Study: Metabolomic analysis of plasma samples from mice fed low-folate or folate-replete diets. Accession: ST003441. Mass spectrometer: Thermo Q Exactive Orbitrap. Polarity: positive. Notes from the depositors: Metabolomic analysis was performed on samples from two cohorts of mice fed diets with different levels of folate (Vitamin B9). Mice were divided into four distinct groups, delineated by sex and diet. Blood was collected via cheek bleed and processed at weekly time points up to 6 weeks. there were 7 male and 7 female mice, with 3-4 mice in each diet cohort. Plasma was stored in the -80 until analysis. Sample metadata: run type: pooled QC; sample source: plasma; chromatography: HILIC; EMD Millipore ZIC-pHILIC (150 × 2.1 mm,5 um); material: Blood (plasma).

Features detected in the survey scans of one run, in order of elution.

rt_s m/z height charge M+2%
483 244.079 1.5e5 - -
483 135.096 1.5e5 - -
483 231.124 1.5e5 - -
483 215.139 1.4e5 - -
484 708.371 6.0e5 - -
484 674.853 4.5e5 - -
484 743.492 4.4e5 - -
484 742.387 2.1e5 - -
485 706.988 4.3e5 - -
485 676.036 3.8e5 - -
485 676.266 3.7e5 - -
485 743.439 2.6e5 - -
485 824.652 2.0e5 - -
486 743.690 5.1e5 - -
486 706.798 3.4e5 - -
486 872.228 2.8e5 - -
486 971.251 1.7e5 - -
486 135.107 1.3e5 - -
487 674.808 3.5e5 - -
487 674.625 2.5e5 - -
487 810.601 1.2e5 - -
489 708.564 3.6e5 - -
489 112.076 3.5e5 - -
489 826.212 2.4e5 - -
489 385.129 1.6e5 - -
489 212.033 1.5e5 - -
489 871.524 1.4e5 - -
489 212.113 1.3e5 - -
489 400.887 1.2e5 - -
490 743.791 5.2e5 - -
490 676.174 4.3e5 - -
490 675.991 4.3e5 - -
490 674.944 2.4e5 - -
490 674.989 2.3e5 - -
490 90.063 1.1e5 - -
491 782.832 4.1e5 - -
491 782.621 3.6e5 - -
491 708.515 3.4e5 - -
491 706.894 2.9e5 - -
491 972.144 1.7e5 - -
